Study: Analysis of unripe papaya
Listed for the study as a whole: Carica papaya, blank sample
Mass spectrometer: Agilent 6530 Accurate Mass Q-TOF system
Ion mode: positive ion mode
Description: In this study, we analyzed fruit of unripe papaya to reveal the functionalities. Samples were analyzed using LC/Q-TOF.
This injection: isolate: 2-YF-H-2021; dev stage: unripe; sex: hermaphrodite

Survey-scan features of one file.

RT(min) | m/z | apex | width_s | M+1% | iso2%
44.60 | 142.961 | 1.9e3 | 9 | - | -
44.60 | 69.994 | 1.2e3 | 1 | - | -
44.62 | 97.934 | 1.2e3 | 8 | - | -
44.64 | 101.072 | 1.6e3 | 11 | - | -
44.64 | 924.014 | 2.6e3 | 20 | - | -
44.65 | 142.961 | 1.7e3 | 6 | - | -
44.65 | 115.933 | 1.2e3 | 5 | - | -
44.66 | 223.988 | 1.2e3 | 19 | - | -
44.67 | 184.985 | 1.2e3 | 13 | - | -
44.68 | 154.969 | 1.8e3 | 2 | - | -
44.69 | 138.970 | 1.3e3 | 5 | - | -
44.69 | 694.142 | 1.3e3 | 20 | - | -
44.69 | 99.969 | 1.4e3 | 2 | - | -
44.70 | 172.966 | 1.2e3 | 6 | - | -
44.71 | 139.968 | 1.5e3 | 4 | - | -
44.71 | 98.013 | 1.5e3 | 14 | - | -
44.72 | 112.958 | 1.3e3 | 10 | - | -
44.73 | 100.931 | 1.2e3 | 1 | - | -
44.76 | 137.964 | 1.9e3 | 20 | - | -
44.77 | 124.964 | 2.0e3 | 3 | - | -
44.77 | 143.960 | 1.7e3 | 33 | - | -
44.79 | 100.932 | 1.5e3 | 5 | - | -
44.79 | 125.965 | 2.5e3 | 34 | - | -
44.82 | 96.960 | 1.2e3 | 2 | - | -
44.82 | 172.963 | 1.2e3 | 2 | - | -
44.83 | 246.861 | 1.5e3 | 13 | - | -
44.85 | 112.961 | 1.4e3 | 5 | - | -
44.87 | 139.966 | 1.7e3 | 6 | - | -
44.87 | 159.972 | 1.4e3 | 6 | - | -
44.88 | 184.983 | 1.2e3 | 4 | - | -
44.89 | 96.962 | 1.6e3 | 23 | - | -
44.89 | 98.012 | 1.3e3 | 1 | - | -
44.90 | 246.864 | 1.2e3 | 2 | - | -
44.90 | 287.889 | 1.4e3 | 26 | - | -
44.91 | 97.934 | 1.2e3 | 5 | - | -
44.94 | 98.015 | 1.5e3 | 2 | - | -
44.95 | 154.971 | 1.4e3 | 2 | - | -
